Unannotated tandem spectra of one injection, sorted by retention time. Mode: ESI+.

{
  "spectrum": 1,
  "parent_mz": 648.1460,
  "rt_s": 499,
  "mass": [332.9824, 333.9804, 334.9836, 349.1395, 350.1440, 351.0724, 351.9267, 361.9203, 362.9297, 364.9659, 368.1086, 388.9679, 389.8605, 391.9265, 392.9224, 489.0289, 520.0007, 520.8617, 601.2148, 617.1608, 628.2424, 629.1002],
  "relInt": [6, 10, 13, 6, 7, 6, 5, 9, 9, 17, 13, 4, 5, 100, 28, 7, 6, 4, 4, 7, 5, 5]
}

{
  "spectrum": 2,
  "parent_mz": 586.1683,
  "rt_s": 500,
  "mass": [273.0977, 274.1004, 288.1022, 292.0856, 305.1599, 322.0290, 336.0950, 337.0822, 360.1851, 457.0722, 466.1428, 468.1678, 548.1995, 549.1682, 552.2680, 554.2358, 555.2600, 556.2195, 566.1614, 567.0812, 568.1424, 569.1965],
  "relInt": [100, 20, 10, 4, 3, 9, 38, 5, 3, 3, 9, 7, 3, 4, 4, 3, 4, 4, 9, 17, 12, 8]
}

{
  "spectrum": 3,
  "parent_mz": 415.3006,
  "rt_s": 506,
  "mass": [119.1225, 120.1228, 127.0727, 133.1097, 145.0561, 151.0360, 247.0695, 259.0507, 277.0386, 279.1221, 295.0783, 296.1050, 397.1458, 398.1159],
  "relInt": [100, 9, 9, 19, 3, 5, 7, 4, 15, 10, 40, 3, 16, 5]
}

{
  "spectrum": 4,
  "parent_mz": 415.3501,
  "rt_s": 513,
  "mass": [115.0936, 119.1162, 120.1070, 127.0565, 133.0771, 246.9954, 248.0479, 259.0433, 277.0804, 278.0609, 295.0485, 296.1331, 397.1524, 398.2512],
  "relInt": [3, 100, 7, 7, 21, 9, 4, 3, 15, 3, 41, 5, 19, 5]
}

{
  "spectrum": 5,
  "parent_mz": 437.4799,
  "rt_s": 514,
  "mass": [159.0706, 267.1743, 275.0465, 283.0932, 284.2540, 289.2421, 295.1030, 299.0784, 303.0443, 304.1118, 305.0572, 347.0531, 350.1959, 350.9888, 377.0569, 393.2087, 396.9528, 407.1191, 408.0940, 419.2299, 420.1860, 421.2829],
  "relInt": [9, 4, 5, 4, 14, 5, 5, 5, 100, 19, 4, 5, 5, 7, 9, 11, 12, 17, 5, 12, 7, 19]
}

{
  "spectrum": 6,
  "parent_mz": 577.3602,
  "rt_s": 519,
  "mass": [245.0424, 327.1481, 329.0653, 343.0630, 345.1874, 357.1320, 361.1614, 411.1736, 427.2068, 428.2966, 442.1857, 443.1674, 444.1274, 445.1705, 446.1891, 461.1875, 511.2002, 543.2638, 544.2675, 545.2076, 546.1586, 559.1078],
  "relInt": [15, 14, 18, 15, 20, 17, 31, 15, 30, 14, 14, 28, 17, 100, 20, 32, 22, 34, 18, 38, 24, 19]
}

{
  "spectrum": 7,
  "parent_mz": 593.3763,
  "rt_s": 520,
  "mass": [229.0698, 327.1749, 329.1270, 330.1750, 343.1735, 361.1472, 362.1986, 411.1703, 427.2008, 429.1926, 443.1984, 459.1693, 461.1986, 462.2056, 527.2339, 559.1866, 560.1851, 561.1857, 562.1534, 574.1984, 575.1027, 577.2014],
  "relInt": [15, 4, 18, 4, 5, 27, 5, 7, 8, 11, 8, 5, 100, 20, 5, 9, 6, 14, 5, 5, 6, 14]
}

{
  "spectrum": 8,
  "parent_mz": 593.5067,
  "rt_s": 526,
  "mass": [245.1432, 273.1318, 277.1393, 289.1118, 293.1499, 303.1248, 329.1406, 343.1828, 361.1512, 411.1968, 427.2285, 429.1945, 443.2128, 461.1886, 462.1718, 509.2063, 529.2707, 559.2260, 560.2563, 561.1994, 575.2684, 577.1261],
  "relInt": [5, 6, 9, 6, 6, 7, 19, 13, 25, 16, 17, 19, 7, 100, 16, 6, 6, 21, 7, 22, 7, 10]
}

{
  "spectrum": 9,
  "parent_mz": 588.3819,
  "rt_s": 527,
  "mass": [203.1427, 271.0866, 290.1085, 293.1127, 336.0093, 345.1832, 357.9593, 378.0824, 412.1156, 427.2029, 487.0814, 519.3409, 525.1219, 528.0691, 541.3267, 553.6055, 554.2580, 555.1783, 558.3153, 568.7837, 570.1653, 572.1493],
  "relInt": [27, 30, 69, 26, 37, 25, 30, 24, 24, 28, 25, 41, 29, 22, 48, 28, 100, 60, 24, 36, 34, 52]
}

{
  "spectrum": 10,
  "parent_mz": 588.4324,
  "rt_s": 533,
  "mass": [249.0316, 271.9423, 277.1339, 290.0887, 302.0804, 311.0298, 320.1044, 425.1354, 459.0353, 525.2145, 527.1527, 541.2844, 551.2395, 553.9020, 554.2358, 557.2694, 558.1082, 569.2366, 570.3522, 571.3326, 573.1927, 577.7253],
  "relInt": [10, 11, 14, 45, 25, 100, 18, 14, 10, 18, 13, 40, 11, 12, 33, 12, 11, 27, 14, 26, 14, 11]
}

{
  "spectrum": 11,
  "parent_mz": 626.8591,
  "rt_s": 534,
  "mass": [266.1149, 328.1239, 329.1287, 340.1009, 444.2042, 507.0609, 508.1357, 509.1617, 562.1458, 575.2003, 577.1635, 589.1867, 590.1873, 591.1793, 592.1752, 593.1758, 594.1317, 594.9393, 607.1421, 607.3920, 608.1326, 609.1593],
  "relInt": [13, 100, 11, 11, 15, 12, 9, 11, 10, 18, 12, 10, 15, 10, 80, 16, 22, 17, 29, 10, 42, 21]
}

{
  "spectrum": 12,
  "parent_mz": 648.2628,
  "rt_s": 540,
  "mass": [307.9963, 310.9374, 311.9437, 319.9436, 332.9561, 333.9732, 334.9771, 335.9513, 351.1587, 360.9068, 361.8927, 362.9474, 364.9641, 365.9662, 389.9999, 391.9516, 392.9540, 488.9940, 519.9930, 520.9802, 522.0686, 617.1411],
  "relInt": [4, 7, 7, 4, 10, 13, 26, 3, 5, 6, 13, 8, 24, 3, 5, 100, 35, 9, 7, 10, 5, 6]
}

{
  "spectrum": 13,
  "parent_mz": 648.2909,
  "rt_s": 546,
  "mass": [333.1576, 334.9710, 336.0867, 349.1585, 351.1538, 361.9302, 362.9150, 364.9667, 389.9098, 391.9333, 392.9265, 519.9603, 521.0503, 597.1864, 600.1058, 617.2118, 618.2120, 619.2039, 620.0884, 628.1367, 629.1799, 630.1839],
  "relInt": [11, 30, 6, 10, 22, 6, 11, 20, 6, 100, 30, 7, 6, 7, 6, 8, 8, 14, 8, 10, 6, 6]
}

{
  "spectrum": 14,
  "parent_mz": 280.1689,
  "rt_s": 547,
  "mass": [109.1239, 119.1274, 120.1043, 123.1584, 135.1677, 147.0680, 153.0703, 165.1114, 179.1055, 180.0563, 182.0983, 245.2014, 248.0125, 252.1256, 260.1536, 263.1852, 264.2880],
  "relInt": [4, 3, 4, 3, 3, 4, 13, 5, 6, 100, 9, 35, 3, 6, 6, 33, 3]
}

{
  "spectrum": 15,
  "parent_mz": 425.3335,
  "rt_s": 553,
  "mass": [211.1158, 225.1258, 229.1060, 263.1067, 265.1396, 269.1660, 270.1080, 283.0709, 284.1063, 285.1542, 307.2192, 327.2557, 337.2033, 367.2051, 377.2324, 379.2404, 388.2294, 389.2421, 405.2578, 406.2323, 407.2896, 408.2749],
  "relInt": [16, 14, 13, 11, 14, 42, 12, 14, 10, 24, 10, 14, 32, 10, 12, 22, 17, 27, 24, 42, 100, 32]
}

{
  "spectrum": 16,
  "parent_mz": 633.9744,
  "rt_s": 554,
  "mass": [290.1053, 320.0930, 321.1628, 337.1434, 514.0308, 586.1229, 587.1626, 603.1857, 604.1847, 605.1836, 614.3359, 616.1815, 617.0975],
  "relInt": [23, 17, 3, 20, 7, 21, 6, 6, 100, 36, 6, 4, 4]
}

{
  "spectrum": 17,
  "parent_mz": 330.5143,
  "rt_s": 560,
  "mass": [172.0218, 180.9283, 188.2093, 203.1053, 225.1468, 226.2405, 239.0704, 243.0188, 256.1991, 267.1763, 268.3303, 272.1781, 274.0531, 283.9279, 294.2085, 295.2633, 296.2928, 300.3330, 308.0840, 312.1923, 313.1431, 320.7177],
  "relInt": [7, 4, 6, 8, 4, 4, 3, 4, 5, 6, 4, 4, 6, 3, 60, 42, 6, 11, 3, 100, 69, 8]
}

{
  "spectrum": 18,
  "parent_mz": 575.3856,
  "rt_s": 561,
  "mass": [229.1164, 277.1522, 293.1996, 329.0848, 343.0839, 361.1562, 425.1718, 443.2438, 445.1928, 456.0879, 457.1522, 461.1760, 541.2109, 542.1855, 543.1803, 544.2190, 546.3492, 547.4037, 556.2165, 557.2575, 558.2530, 558.9745],
  "relInt": [38, 29, 25, 43, 25, 34, 24, 43, 33, 62, 36, 50, 35, 100, 70, 25, 71, 25, 60, 29, 54, 24]
}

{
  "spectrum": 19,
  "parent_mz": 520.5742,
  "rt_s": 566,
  "mass": [184.0494, 185.0788, 502.2884, 503.2650],
  "relInt": [100, 6, 97, 34]
}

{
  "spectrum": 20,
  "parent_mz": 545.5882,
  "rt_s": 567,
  "mass": [429.0151, 430.0718, 441.0676, 443.0381, 459.0762, 460.0324, 470.0302, 471.0253, 472.0571, 473.0854, 485.0298, 486.9991, 487.9993, 500.9967, 502.0726, 503.0408, 504.0201, 513.0919, 526.2383, 527.2554, 528.2086, 529.0662],
  "relInt": [32, 5, 6, 3, 18, 7, 30, 100, 22, 7, 5, 61, 10, 6, 74, 24, 9, 5, 6, 9, 8, 90]
}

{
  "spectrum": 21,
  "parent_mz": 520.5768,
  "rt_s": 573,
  "mass": [184.0732, 185.0770, 315.0787, 365.1024, 366.1413, 475.1768, 501.2413, 502.2634, 503.2680, 504.0739],
  "relInt": [100, 5, 3, 12, 3, 3, 5, 96, 24, 5]
}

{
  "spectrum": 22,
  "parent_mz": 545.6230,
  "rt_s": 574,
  "mass": [429.0476, 441.0684, 459.0097, 460.0152, 463.1395, 470.1046, 471.0478, 472.0301, 473.0495, 485.0888, 487.0841, 488.1057, 501.0553, 502.0415, 503.0483, 513.2026, 515.2554, 526.1217, 526.3410, 527.2808, 528.2130, 529.0345],
  "relInt": [26, 6, 13, 6, 5, 25, 72, 17, 4, 5, 53, 9, 15, 48, 31, 9, 7, 9, 6, 52, 20, 100]
}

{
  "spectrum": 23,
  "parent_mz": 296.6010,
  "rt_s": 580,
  "mass": [121.1241, 141.1433, 183.1678, 184.1067, 195.1378, 233.1868, 243.1987, 261.1973, 262.1943, 278.2419, 279.1862, 280.2018],
  "relInt": [13, 20, 7, 3, 7, 3, 8, 18, 5, 9, 100, 14]
}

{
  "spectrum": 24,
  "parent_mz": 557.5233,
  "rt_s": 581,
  "mass": [177.1064, 229.1488, 273.1118, 279.1927, 322.0924, 343.2130, 403.4344, 415.1942, 416.1889, 417.2596, 425.2959, 427.2110, 443.1456, 496.1350, 509.2288, 521.3594, 522.2287, 525.2445, 527.1865, 538.1549, 539.4015, 540.3757],
  "relInt": [23, 24, 27, 67, 35, 24, 22, 44, 100, 24, 24, 51, 28, 23, 21, 32, 22, 25, 25, 24, 82, 35]
}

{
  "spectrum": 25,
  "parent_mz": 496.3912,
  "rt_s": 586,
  "mass": [296.1143, 297.0995, 314.1036, 315.0698, 477.7901],
  "relInt": [100, 17, 16, 4, 3]
}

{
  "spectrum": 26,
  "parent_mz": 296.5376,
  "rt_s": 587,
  "mass": [141.1255, 170.1564, 180.0570, 184.0354, 243.2016, 261.2229, 277.1849, 278.2056, 279.1907, 280.1848],
  "relInt": [5, 5, 7, 16, 7, 20, 7, 8, 100, 23]
}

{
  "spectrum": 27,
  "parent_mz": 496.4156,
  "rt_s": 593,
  "mass": [296.1112, 297.0805, 314.0984, 480.3394],
  "relInt": [100, 15, 10, 24]
}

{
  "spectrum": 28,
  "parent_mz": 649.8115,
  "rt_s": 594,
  "mass": [319.2538, 335.1995, 336.1177, 337.2130, 338.2195, 351.0541, 353.0906, 354.1197, 522.2190, 536.2130, 630.1396, 631.2350],
  "relInt": [10, 22, 10, 100, 14, 6, 4, 3, 4, 5, 3, 4]
}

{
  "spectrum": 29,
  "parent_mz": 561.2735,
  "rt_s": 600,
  "mass": [229.0872, 261.1208, 329.1695, 353.2609, 361.0972, 371.0784, 395.1739, 397.1823, 411.1772, 413.2116, 427.2710, 429.2304, 430.2523, 493.2673, 497.2430, 525.2603, 527.2989, 529.2439, 530.2404, 542.1793, 543.1794, 544.2223],
  "relInt": [14, 19, 15, 15, 22, 16, 18, 21, 41, 24, 14, 100, 31, 17, 16, 13, 22, 60, 26, 31, 38, 14]
}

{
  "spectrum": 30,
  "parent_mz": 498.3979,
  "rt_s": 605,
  "mass": [236.1264, 296.1279, 480.3416, 481.3000, 482.3631],
  "relInt": [11, 5, 100, 33, 5]
}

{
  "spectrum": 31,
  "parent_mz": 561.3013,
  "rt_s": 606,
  "mass": [229.1353, 277.1460, 297.1684, 311.1066, 313.1535, 329.1552, 331.1467, 341.0876, 345.1656, 359.2257, 361.0723, 397.1703, 411.2007, 412.1519, 413.1453, 429.2099, 430.2101, 511.2275, 527.2648, 529.2363, 530.1428, 543.2394],
  "relInt": [7, 9, 12, 6, 20, 36, 7, 6, 8, 6, 9, 10, 25, 9, 9, 100, 22, 10, 9, 20, 7, 13]
}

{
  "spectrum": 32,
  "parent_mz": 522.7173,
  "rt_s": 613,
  "mass": [184.0803, 185.0366, 296.0410, 315.0760, 353.0374, 394.9232, 396.0076, 410.2832, 441.8093, 451.1119, 469.3681, 475.2221, 476.2842, 479.8192, 487.2025, 492.1994, 503.1198, 503.3166, 504.2899, 505.2613, 506.1841, 513.6967],
  "relInt": [100, 6, 6, 6, 4, 5, 3, 6, 4, 3, 4, 7, 4, 3, 7, 3, 5, 9, 99, 32, 9, 5]
}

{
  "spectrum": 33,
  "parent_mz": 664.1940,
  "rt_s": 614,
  "mass": [333.2029, 334.1852, 335.2048, 336.0563, 349.2046, 351.1971, 352.1653, 504.1774, 550.2603, 551.2354, 582.2524, 583.1946, 584.2302, 585.2114, 607.2994, 608.2308, 634.2132, 644.2574, 645.2199, 646.2357, 647.2181, 661.7748],
  "relInt": [26, 17, 45, 23, 19, 100, 28, 23, 21, 42, 28, 15, 78, 36, 38, 19, 32, 20, 32, 48, 42, 18]
}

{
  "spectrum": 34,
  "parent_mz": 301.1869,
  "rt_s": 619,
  "mass": [120.0531, 136.9287, 153.1154, 170.8852, 180.0226, 181.1003, 182.0951, 187.0441, 208.1471, 243.0675, 245.0397, 263.1332, 264.2797, 268.8967, 280.2569, 281.1037, 281.7363, 282.2298, 282.9611, 284.8966, 298.9599, 299.3140],
  "relInt": [6, 5, 5, 12, 24, 9, 16, 9, 5, 5, 6, 7, 23, 7, 6, 100, 11, 15, 7, 5, 8, 73]
}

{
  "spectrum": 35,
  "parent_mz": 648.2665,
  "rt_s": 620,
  "mass": [333.1415, 334.1918, 335.1855, 336.1610, 337.1232, 349.1343, 350.1568, 351.1241, 354.1318, 391.9767, 489.2127, 520.1793, 600.2295, 616.3251, 617.2227, 618.2507, 626.0538, 628.2815, 629.2462, 630.0623, 630.3574, 631.1415],
  "relInt": [29, 15, 100, 37, 7, 5, 6, 7, 4, 10, 3, 9, 3, 14, 9, 7, 4, 9, 8, 6, 4, 28]
}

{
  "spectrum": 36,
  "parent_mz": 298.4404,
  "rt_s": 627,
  "mass": [164.0844, 167.1031, 180.0584, 180.9619, 182.0845, 212.8967, 244.0846, 255.8036, 261.2130, 266.9281, 279.1755, 279.7109, 280.0003, 280.1772, 281.0310],
  "relInt": [5, 4, 66, 9, 7, 3, 4, 3, 9, 4, 18, 52, 100, 21, 19]
}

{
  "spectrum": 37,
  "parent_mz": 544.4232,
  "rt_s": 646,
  "mass": [173.0761, 175.1169, 251.0953, 269.2260, 375.3234, 377.2770, 378.2892, 393.2459, 394.2860, 411.2703, 412.2761, 526.1138, 529.2532],
  "relInt": [4, 13, 3, 5, 3, 100, 29, 16, 6, 19, 8, 3, 12]
}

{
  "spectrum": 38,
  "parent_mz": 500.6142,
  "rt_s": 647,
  "mass": [236.1224, 359.1581, 481.3078, 482.3564, 483.3082, 484.2493, 485.2640],
  "relInt": [5, 6, 6, 100, 34, 5, 63]
}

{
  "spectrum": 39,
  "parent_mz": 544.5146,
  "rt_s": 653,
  "mass": [173.1057, 175.1153, 269.1274, 305.2164, 311.2144, 349.1468, 369.3660, 377.3039, 378.2580, 393.2352, 403.1540, 411.3131, 429.2280, 471.2560, 493.2395, 509.2591, 511.2207, 525.1276, 526.1861, 527.1544, 528.2299, 529.2745],
  "relInt": [8, 9, 6, 6, 6, 6, 5, 100, 25, 10, 6, 21, 9, 5, 7, 8, 6, 10, 10, 8, 6, 26]
}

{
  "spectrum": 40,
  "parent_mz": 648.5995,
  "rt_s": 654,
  "mass": [247.0825, 292.0213, 317.1967, 318.1869, 319.2437, 322.0807, 335.1939, 336.1683, 337.2094, 352.0461, 354.1367, 441.2597, 518.2772, 519.2259, 520.1761, 521.1581, 536.2312, 601.1838, 618.2690, 619.2726, 630.3126, 631.2811],
  "relInt": [9, 7, 18, 7, 14, 7, 12, 7, 12, 6, 19, 6, 7, 69, 80, 18, 12, 8, 100, 32, 11, 11]
}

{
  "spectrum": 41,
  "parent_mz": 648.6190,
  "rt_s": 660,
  "mass": [221.0599, 292.0351, 317.2409, 318.1876, 319.2028, 335.1731, 336.0772, 337.0807, 354.0641, 355.1138, 452.1655, 519.1714, 520.1165, 534.2139, 560.2284, 561.2262, 601.2057, 616.2721, 618.2839, 619.2352, 630.2694, 631.2945],
  "relInt": [7, 11, 20, 7, 12, 40, 100, 13, 19, 7, 7, 5, 4, 16, 9, 5, 7, 5, 60, 21, 13, 9]
}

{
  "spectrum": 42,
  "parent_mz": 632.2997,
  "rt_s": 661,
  "mass": [301.1460, 317.1476, 318.1793, 319.1999, 320.2009, 336.0908, 337.1053],
  "relInt": [7, 7, 4, 100, 23, 65, 11]
}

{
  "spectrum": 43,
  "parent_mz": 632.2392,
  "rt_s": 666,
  "mass": [301.1887, 317.2230, 318.2094, 319.2016, 320.1868, 334.0607, 336.0909, 337.1636, 602.2551],
  "relInt": [4, 31, 6, 100, 17, 3, 39, 6, 5]
}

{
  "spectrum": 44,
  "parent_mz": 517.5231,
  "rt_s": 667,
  "mass": [241.0843, 280.1345, 305.1307, 333.1964, 335.0263, 349.1778, 361.9219, 377.2094, 383.2516, 389.9912, 406.0074, 413.0543, 429.2524, 443.0538, 455.1454, 456.9940, 471.3011, 472.2073, 473.4013, 498.1458, 499.3108, 500.2427],
  "relInt": [46, 46, 36, 38, 54, 37, 31, 38, 34, 46, 36, 39, 46, 32, 33, 32, 50, 48, 56, 45, 100, 31]
}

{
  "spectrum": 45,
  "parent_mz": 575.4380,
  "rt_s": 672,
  "mass": [455.3064, 456.2994, 457.3471, 471.2524, 495.2918, 496.2656, 556.3006, 557.3342, 558.2297],
  "relInt": [100, 27, 5, 3, 19, 6, 5, 4, 5]
}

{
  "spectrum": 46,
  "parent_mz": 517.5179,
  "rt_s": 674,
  "mass": [280.1130, 297.1555, 334.0807, 335.1040, 336.0906, 361.8585, 390.0981, 405.9750, 420.0856, 453.0797, 455.0562, 457.2578, 469.3249, 470.0962, 471.3028, 472.3143, 477.0475, 492.3995, 498.2924, 499.3075, 499.8600, 500.2778],
  "relInt": [26, 26, 100, 27, 25, 24, 23, 24, 22, 51, 22, 23, 23, 27, 87, 33, 21, 24, 54, 85, 20, 32]
}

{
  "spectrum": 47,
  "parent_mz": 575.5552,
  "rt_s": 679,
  "mass": [261.1833, 279.0568, 296.0778, 320.2151, 335.2638, 378.1725, 382.2812, 455.3937, 456.3325, 471.2964, 487.2330, 495.2587, 503.3070, 512.1813, 526.4183, 527.2383, 534.2671, 540.3689, 556.3038, 557.2255, 558.2618, 559.2295],
  "relInt": [7, 9, 13, 8, 16, 9, 7, 100, 46, 8, 11, 42, 7, 8, 8, 8, 8, 11, 62, 43, 43, 14]
}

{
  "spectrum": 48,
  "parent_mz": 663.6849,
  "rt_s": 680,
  "mass": [349.1979, 351.1428, 543.3495, 544.3030, 545.3539, 583.3103, 607.3632],
  "relInt": [7, 4, 100, 40, 8, 7, 5]
}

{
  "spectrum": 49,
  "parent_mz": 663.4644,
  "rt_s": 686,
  "mass": [349.1523, 350.2712, 351.1204, 431.3158, 481.1881, 495.2764, 531.3872, 536.1395, 543.3314, 544.3474, 545.2610, 551.3160, 552.2538, 576.1023, 584.1617, 605.2883, 607.2767, 608.3320, 643.2795, 644.2218, 645.0578, 646.0956],
  "relInt": [74, 20, 13, 5, 6, 8, 5, 6, 100, 39, 9, 19, 8, 5, 7, 6, 31, 16, 5, 5, 9, 7]
}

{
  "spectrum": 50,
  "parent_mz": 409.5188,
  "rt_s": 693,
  "mass": [162.0873, 173.0431, 190.0635, 211.1257, 213.0482, 251.1951, 265.1725, 266.0317, 267.1077, 268.1368, 283.1799, 285.1515, 289.0333, 307.1510, 309.1467, 321.1621, 334.0904, 335.1620, 378.1411, 381.2062, 391.2188, 392.2418],
  "relInt": [25, 23, 39, 23, 30, 18, 27, 19, 86, 44, 76, 18, 33, 19, 38, 33, 91, 98, 44, 19, 100, 35]
}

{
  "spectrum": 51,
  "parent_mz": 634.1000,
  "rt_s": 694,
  "mass": [319.2393, 321.2435, 322.2447, 336.1024, 337.0701],
  "relInt": [13, 33, 6, 100, 13]
}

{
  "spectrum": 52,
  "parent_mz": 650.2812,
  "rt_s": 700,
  "mass": [292.0683, 319.1964, 320.1439, 322.0637, 332.1420, 335.2028, 336.0907, 337.1749, 338.2331, 352.0857, 354.0760, 434.2229, 452.1725, 453.1871, 520.1939, 521.1554, 560.1459, 620.2831, 631.1946, 632.2802, 633.2778, 648.3794],
  "relInt": [21, 17, 6, 4, 7, 10, 100, 94, 9, 9, 7, 4, 14, 5, 37, 13, 4, 6, 3, 12, 7, 6]
}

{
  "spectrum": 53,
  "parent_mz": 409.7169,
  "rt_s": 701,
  "mass": [162.0599, 175.1142, 190.1232, 199.0710, 211.1246, 212.0907, 241.1030, 249.0559, 251.2025, 252.0852, 253.1850, 265.1702, 267.1395, 268.1440, 269.1617, 270.1446, 283.1442, 285.0887, 293.1630, 321.1487, 391.2321, 392.2211],
  "relInt": [7, 5, 5, 10, 52, 12, 8, 6, 10, 5, 6, 7, 25, 12, 100, 18, 14, 17, 8, 6, 22, 13]
}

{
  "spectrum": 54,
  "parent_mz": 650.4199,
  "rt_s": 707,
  "mass": [207.1051, 319.1996, 336.1178, 337.1906, 338.1653, 520.1599, 521.0768],
  "relInt": [3, 4, 100, 82, 14, 5, 4]
}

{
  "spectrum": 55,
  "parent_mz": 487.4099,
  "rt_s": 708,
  "mass": [305.0566, 314.1054, 315.1038, 340.2094, 358.0594, 377.3224, 385.1101, 427.0968, 439.9149, 441.9240, 443.3576, 447.9842, 452.3054, 453.1922, 455.2108, 459.3082, 462.6687, 467.8483, 469.0580, 469.2945, 470.2738, 480.3363],
  "relInt": [36, 48, 29, 30, 40, 31, 75, 100, 37, 30, 49, 66, 38, 81, 34, 32, 41, 30, 43, 64, 68, 32]
}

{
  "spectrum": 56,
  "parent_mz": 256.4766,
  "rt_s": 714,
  "mass": [102.1388, 103.1382, 107.0740, 111.1248, 114.0850, 116.1350, 117.0692, 130.1211, 131.0838, 135.1248, 136.9281, 158.1267, 169.1469, 172.1525, 186.1243, 200.1506, 214.1759, 219.2000, 237.2327],
  "relInt": [100, 6, 9, 8, 5, 53, 6, 11, 3, 5, 5, 15, 4, 13, 6, 15, 7, 14, 3]
}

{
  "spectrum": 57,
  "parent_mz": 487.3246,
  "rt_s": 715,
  "mass": [174.9867, 263.0933, 305.1463, 321.2252, 377.3212, 401.1136, 425.2368, 427.2245, 445.1757, 451.2137, 455.1913, 460.2736, 466.2355, 466.7762, 467.2755, 468.2980, 469.2486, 470.3228, 471.1451, 471.3312, 476.7957, 485.3486],
  "relInt": [14, 16, 24, 15, 24, 23, 20, 51, 23, 14, 14, 14, 100, 60, 51, 49, 82, 49, 21, 20, 17, 25]
}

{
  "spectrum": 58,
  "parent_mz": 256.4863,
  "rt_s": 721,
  "mass": [102.1079, 109.1129, 113.1466, 116.1203, 123.1130, 125.0654, 130.1695, 135.1559, 143.1278, 157.0688, 163.1394, 171.1019, 178.1248, 181.1439, 185.2223, 199.1940, 200.1963, 219.1807, 220.2088, 233.8216, 237.1826, 238.1501],
  "relInt": [19, 6, 5, 8, 5, 5, 6, 8, 9, 5, 9, 8, 5, 5, 6, 10, 6, 60, 8, 5, 100, 14]
}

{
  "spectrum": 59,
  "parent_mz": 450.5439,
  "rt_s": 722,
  "mass": [212.1991, 236.0680, 255.1252, 256.0976, 310.1128, 352.1986, 368.1830, 389.1443, 391.1088, 393.9039, 405.3429, 409.0477, 410.0103, 422.1321, 429.6655, 430.2019, 431.0341, 431.3998, 432.2592, 433.3023, 434.1367, 434.3309],
  "relInt": [8, 26, 100, 16, 16, 15, 8, 12, 10, 8, 8, 38, 12, 9, 11, 8, 15, 12, 21, 49, 23, 9]
}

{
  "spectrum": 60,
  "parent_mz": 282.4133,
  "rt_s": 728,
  "mass": [107.1308, 123.1617, 135.1722, 137.1670, 139.0811, 149.1685, 153.1491, 163.1560, 165.1371, 177.1532, 181.1603, 191.1703, 198.1995, 212.2388, 226.1999, 247.2182, 248.1663, 265.1960, 266.2162],
  "relInt": [3, 6, 16, 5, 4, 16, 4, 18, 4, 9, 5, 6, 5, 5, 5, 100, 15, 94, 14]
}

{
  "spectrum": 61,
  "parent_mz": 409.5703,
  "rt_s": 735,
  "mass": [159.1068, 173.1658, 199.1694, 211.1268, 212.1851, 225.1388, 251.1831, 253.1339, 254.1788, 263.1572, 265.1834, 267.1297, 269.1531, 270.1672, 271.2181, 283.1368, 284.1155, 285.1996, 321.1378, 391.3116, 392.3134, 407.3893],
  "relInt": [5, 4, 4, 76, 11, 7, 10, 6, 5, 4, 4, 9, 100, 20, 4, 6, 4, 6, 5, 27, 10, 5]
}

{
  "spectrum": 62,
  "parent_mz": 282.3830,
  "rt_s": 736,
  "mass": [107.1479, 109.1180, 111.1474, 123.1648, 128.1565, 135.1590, 137.1086, 139.1623, 149.1734, 151.0940, 156.1572, 163.1724, 170.1187, 177.1311, 181.1102, 184.1098, 191.1825, 205.2036, 247.2055, 248.2324, 265.1885, 266.2335],
  "relInt": [4, 9, 8, 4, 3, 12, 5, 3, 14, 6, 4, 9, 5, 16, 7, 5, 8, 5, 100, 15, 86, 7]
}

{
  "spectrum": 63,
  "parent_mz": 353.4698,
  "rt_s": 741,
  "mass": [156.1156, 171.1131, 177.1469, 180.0826, 183.1137, 188.8342, 194.8943, 196.1120, 210.0290, 224.9905, 245.2719, 255.0218, 263.1782, 265.2403, 284.0532, 294.1782, 310.9286, 318.9273, 319.2712, 334.2089, 336.4178, 337.2395],
  "relInt": [100, 12, 10, 11, 11, 19, 8, 42, 24, 50, 45, 50, 48, 31, 58, 52, 39, 13, 82, 91, 98, 20]
}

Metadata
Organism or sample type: Fungi
Instrument: amaZon X
Preparation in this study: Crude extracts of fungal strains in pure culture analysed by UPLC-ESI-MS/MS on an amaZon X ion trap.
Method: UPLC-ESI-MS/MS, amaZon X
Setting: root endosphere isolate
Material: crude extract of pure fungal culture
Project: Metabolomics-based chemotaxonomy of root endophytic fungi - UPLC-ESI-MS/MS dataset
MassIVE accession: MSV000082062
